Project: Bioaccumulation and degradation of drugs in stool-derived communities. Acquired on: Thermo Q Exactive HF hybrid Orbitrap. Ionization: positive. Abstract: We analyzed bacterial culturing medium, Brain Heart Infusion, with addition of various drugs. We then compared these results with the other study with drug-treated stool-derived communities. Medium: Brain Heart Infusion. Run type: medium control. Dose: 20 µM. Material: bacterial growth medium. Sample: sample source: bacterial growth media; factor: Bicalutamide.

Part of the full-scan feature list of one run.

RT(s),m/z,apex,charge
162,270.1581,7.7e5,-
162,67.2906,7.0e5,-
162,391.2189,7.0e5,-
162,671.3521,6.7e5,1
162,148.0606,5.6e5,-
162,492.2669,5.6e5,-
162,206.1025,5.5e5,-
162,385.2082,4.5e5,-
162,777.3750,4.4e5,-
162,367.1979,4.1e5,-
162,273.1446,3.8e5,-
162,126.0551,3.5e5,-
163,315.1663,4.2e6,-
163,755.3940,3.2e6,1
163,214.1187,2.1e6,-
163,278.1168,1.7e6,-
163,84.0448,1.5e6,-
163,646.3409,9.2e5,-
163,244.1657,8.5e5,-
163,419.2432,7.7e5,1
163,460.2403,6.4e5,-
163,404.2144,6.1e5,-
163,451.2650,4.5e5,-
163,443.2259,4.5e5,-
163,210.0433,4.3e5,-
163,337.1498,4.2e5,-
163,174.0875,4.2e5,-
163,319.1503,4.2e5,-
163,251.1142,3.9e5,-
163,399.2241,3.8e5,-
163,503.2825,3.8e5,-
163,98.0604,3.6e5,-
163,311.1240,1.6e6,-
163,373.2563,9.8e5,-
163,288.1556,9.5e5,-
163,513.3397,8.6e5,-
163,665.3137,6.9e5,-
163,296.1241,6.9e5,-
163,892.4460,6.4e5,2
163,529.2983,5.9e5,-
163,393.1783,5.7e5,-
163,432.2457,5.5e5,-
163,478.2508,4.9e5,-
163,337.1997,4.5e5,-
163,448.2407,4.0e5,-
163,384.1764,3.9e5,-
163,330.1663,3.7e5,-
163,382.1611,3.6e5,-
163,603.2802,3.4e5,-
164,304.1505,4.0e6,1
164,348.1767,3.5e6,1
164,466.2276,3.4e6,1
164,184.0717,2.9e6,-
164,456.3183,2.4e6,1
164,333.1767,1.7e6,-
164,381.1871,1.4e6,1
164,361.2084,1.3e6,-
164,337.1609,1.3e6,-
164,368.2302,1.1e6,-
164,545.2359,9.7e5,-
164,421.2560,9.5e5,-
164,506.2344,8.3e5,-
164,879.4566,8.1e5,1
164,409.2196,7.8e5,-
164,272.1245,7.7e5,-
164,297.1082,6.9e5,-
164,260.1244,6.1e5,-
164,461.2245,6.1e5,-
164,609.2282,5.3e5,-
164,259.1408,4.5e5,-
164,367.1606,3.9e5,-
164,336.1223,3.6e5,-
164,143.0816,3.6e5,-
164,593.3125,3.5e5,-
164,430.2299,4.4e6,1
164,244.6472,2.6e6,2
164,431.2138,2.0e6,1
164,571.3089,2.0e6,1
164,488.2878,1.9e6,1
164,301.1507,1.7e6,-
164,95.0608,1.6e6,-
164,134.0813,1.5e6,-
164,662.3255,1.5e6,1
164,422.2137,1.5e6,-
164,359.1927,1.4e6,-
164,471.2567,8.2e5,-
164,413.2033,7.9e5,-
164,152.0568,7.5e5,-
164,274.1515,5.5e5,-
164,835.4191,5.3e5,-
164,224.1129,5.3e5,-
164,148.0428,5.1e5,-
164,438.2354,4.0e5,-
164,423.2602,3.9e5,-
164,390.1870,3.5e6,1
164,528.2665,1.9e6,1
164,450.2561,1.6e6,-
164,345.1767,1.2e6,-
164,868.4054,1.2e6,-
164,458.2247,1.2e6,-
164,559.3275,1.0e6,1
164,284.1970,1.0e6,-
164,282.1815,7.8e5,-
164,387.1512,6.4e5,-
164,239.1140,5.3e5,-
164,406.1823,4.7e5,-
164,354.2140,3.6e5,-
165,357.1770,3.7e6,1
165,91.5521,2.5e6,-
165,110.0716,2.3e6,-
165,91.5540,1.7e6,-
165,212.1758,1.7e6,-
165,251.1503,1.5e6,-
165,275.1351,1.2e6,-
165,516.2669,1.0e6,-
165,393.2501,7.7e5,-
165,338.1350,6.9e5,-
165,241.1296,5.7e5,-
165,223.1554,5.4e5,-
165,269.1245,5.3e5,-
165,234.1238,5.1e5,-
165,472.2041,5.1e5,-
165,388.1956,4.7e5,-
165,280.1674,4.6e5,-
165,91.8030,4.1e5,-
165,540.3184,3.7e5,-
165,302.1457,3.5e5,-
165,266.1864,4.6e6,1
165,310.1400,2.8e6,-
165,595.3203,1.8e6,-
165,157.0973,1.7e6,-
165,129.1024,1.3e6,-
165,316.1506,1.3e6,-
165,478.2302,1.3e6,-
165,474.3289,8.2e5,-
165,430.3025,7.9e5,-
165,64.7019,7.8e5,-
165,218.1138,7.8e5,-
165,284.1219,7.5e5,-
165,515.2832,7.4e5,-
165,158.1177,7.2e5,-
165,386.2035,6.9e5,-
165,496.7618,5.8e5,-
165,235.1191,5.5e5,-
165,64.7030,4.5e5,-
165,145.5788,3.9e5,-
166,359.2654,4.3e6,1
166,573.3145,2.9e6,1
166,357.2498,2.1e6,1
166,231.1109,1.9e6,-
166,118.0654,1.9e6,-
166,120.0810,1.9e6,-
166,543.2773,1.5e6,-
166,263.1141,1.5e6,-
166,416.2868,1.4e6,-
166,659.3367,1.2e6,-
166,375.2392,1.2e6,-
166,459.2199,1.2e6,-
166,562.2727,9.8e5,-
166,327.1664,8.4e5,-
166,295.2494,7.5e5,-
166,279.1451,7.1e5,-
166,322.1430,6.6e5,-
166,363.1870,6.1e5,-
166,661.2868,5.9e5,-
166,326.1347,5.7e5,-
166,242.1248,5.4e5,-
166,288.1668,5.2e5,-
166,557.2935,5.1e5,-
166,227.1392,5.0e5,-
166,490.2510,4.3e5,-
166,119.5870,4.0e5,-
166,654.8621,4.0e5,-
166,264.1016,3.5e5,-
166,336.2283,3.8e6,1
166,142.0976,3.5e6,-
166,437.2511,3.3e6,1
166,345.2499,2.9e6,1
166,360.1500,2.3e6,-
166,422.2496,2.0e6,-
166,687.3324,1.3e6,2
166,557.3661,1.3e6,1
166,446.2247,1.2e6,-
166,179.1285,9.5e5,-
166,385.2557,8.2e5,-
166,258.1553,6.8e5,-
166,265.1297,6.7e5,-
166,193.1317,6.2e5,-
166,319.7154,5.7e5,-
166,125.0711,5.4e5,-
166,638.4239,5.2e5,-
166,458.3087,4.3e5,-
166,85.0764,3.8e5,-
166,83.1512,3.7e5,-
166,502.3234,3.6e5,-
166,465.1654,4.2e6,-
166,149.0268,4.0e6,-
166,374.6888,4.0e6,2
166,253.0933,2.8e6,-
166,368.2297,2.8e6,-
